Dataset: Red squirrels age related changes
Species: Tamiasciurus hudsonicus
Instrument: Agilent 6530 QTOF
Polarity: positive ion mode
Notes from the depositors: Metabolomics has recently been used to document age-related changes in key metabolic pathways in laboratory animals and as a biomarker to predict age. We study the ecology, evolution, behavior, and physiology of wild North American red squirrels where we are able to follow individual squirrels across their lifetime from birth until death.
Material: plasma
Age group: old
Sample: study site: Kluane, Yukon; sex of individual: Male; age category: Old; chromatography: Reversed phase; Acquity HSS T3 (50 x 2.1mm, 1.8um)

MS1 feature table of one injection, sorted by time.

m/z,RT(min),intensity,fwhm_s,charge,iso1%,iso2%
88.103,1.60,2.7e3,15,-,-,-
432.229,1.61,2.9e3,7,-,-,-
385.199,1.62,3.7e3,7,-,-,-
155.086,1.63,2.8e3,11,-,-,-
278.125,1.63,1.5e4,6,1,19,-
144.101,1.63,7.1e3,15,-,-,-
432.158,1.64,5.0e3,7,-,-,-
164.074,1.64,3.9e3,8,-,-,-
276.140,1.65,2.7e3,10,-,-,-
156.137,1.68,4.1e3,12,-,-,-
185.042,1.68,3.5e3,4,-,-,-
144.066,1.71,1.6e4,4,-,-,-
166.047,1.71,7.4e3,4,-,-,-
130.071,1.71,4.9e3,5,-,-,-
203.058,1.72,6.9e3,3,-,-,-
227.052,1.73,5.9e3,4,-,-,-
215.022,1.73,3.6e3,8,-,-,-
222.081,1.73,1.2e4,4,1,20,-
490.160,1.73,3.9e3,4,1,27,-
194.043,1.74,3.0e3,6,-,-,-
141.063,1.74,2.7e3,5,-,-,-
237.087,1.75,2.6e3,9,-,-,-
203.065,1.77,6.2e3,3,-,-,-
169.047,1.80,7.3e3,6,-,-,-
178.110,1.80,3.8e3,8,-,-,-
203.070,1.81,5.8e3,4,-,-,-
116.065,1.82,2.8e3,4,-,-,-
221.092,1.83,7.9e3,10,-,-,-
136.041,1.83,7.4e3,10,-,-,-
115.039,1.84,1.2e4,10,-,-,-
293.243,1.84,5.0e3,5,-,-,-
224.128,1.84,3.5e3,7,-,-,-
443.129,1.85,7.8e3,19,1,23,-
100.040,1.85,4.3e3,10,-,-,-
276.144,1.86,6.4e3,9,1,17,-
152.057,1.87,1.7e4,6,-,-,-
422.118,1.87,4.6e3,5,-,-,-
552.179,1.88,5.8e3,5,1,29,-
220.067,1.88,3.4e3,6,-,-,-
294.155,1.88,1.4e4,12,-,-,-
556.143,1.88,3.1e3,5,2,46,-
353.041,1.88,2.9e3,9,-,-,-
168.064,1.88,2.9e3,5,-,-,-
382.147,1.88,2.8e3,9,-,-,-
428.262,1.90,5.5e3,6,1,23,-
211.086,1.91,6.9e3,10,-,-,-
188.127,1.92,9.4e3,7,1,14,-
214.634,1.93,4.4e3,4,-,-,-
186.058,1.93,3.2e3,5,-,-,-
145.049,1.96,2.6e3,38,-,-,-
61.040,1.98,9.4e3,33,-,-,-
203.053,1.98,7.1e3,20,-,-,-
171.065,1.98,2.7e3,10,-,-,-
194.116,1.98,3.1e3,27,-,-,-
180.070,2.00,3.1e3,8,-,-,-
202.051,2.01,4.7e3,8,-,-,-
159.111,2.03,3.3e3,8,-,-,-
279.100,2.04,1.0e4,7,1,16,8
212.091,2.05,9.1e3,7,1,15,-
153.057,2.05,3.7e3,5,-,-,-
257.112,2.08,2.9e3,8,1,29,-
250.132,2.08,3.7e3,4,1,14,-
301.138,2.08,2.6e3,12,1,31,-
144.066,2.10,1.1e4,5,-,-,-
166.048,2.10,3.9e3,4,-,-,-
185.030,2.10,3.2e3,13,-,-,-
189.103,2.13,7.8e3,6,-,-,-
275.079,2.14,3.7e3,5,-,-,-
527.163,2.14,2.7e3,4,1,19,-
169.048,2.15,7.9e3,4,-,-,-
143.035,2.15,2.7e3,39,-,-,-
247.129,2.16,9.5e3,7,-,-,-
139.039,2.16,2.9e3,9,-,-,-
271.092,2.18,6.8e3,6,-,-,-
293.075,2.18,2.6e3,4,-,-,-
137.047,2.22,4.3e3,12,-,-,-
147.069,2.22,2.7e3,5,-,-,-
136.075,2.23,7.0e3,9,-,-,-
231.074,2.23,6.5e3,9,1,20,-
163.084,2.23,5.1e3,10,-,-,-
94.065,2.24,7.5e3,9,1,9,-
290.159,2.28,4.2e3,6,-,-,-
82.989,2.28,3.2e3,11,-,-,-
101.059,2.29,3.5e3,8,-,-,-
191.045,2.30,5.1e3,8,-,-,-
169.062,2.31,6.3e3,11,-,-,-
153.064,2.32,1.3e4,4,-,-,-
367.150,2.33,1.1e4,6,1,18,4
225.120,2.33,4.3e3,7,-,-,-
151.095,2.33,4.0e3,6,-,-,-
166.080,2.34,3.3e3,7,-,-,-
97.969,2.38,3.0e3,44,-,-,-
125.986,2.40,1.1e4,44,-,-,-
182.985,2.40,4.0e3,47,-,-,-
125.057,2.41,4.6e3,6,-,-,-
126.973,2.41,2.6e3,34,-,-,-
141.958,2.43,1.5e4,47,-,-,-
84.960,2.43,5.1e3,38,-,-,-
201.073,2.43,4.2e3,5,-,-,-
279.101,2.43,1.2e4,3,1,15,8
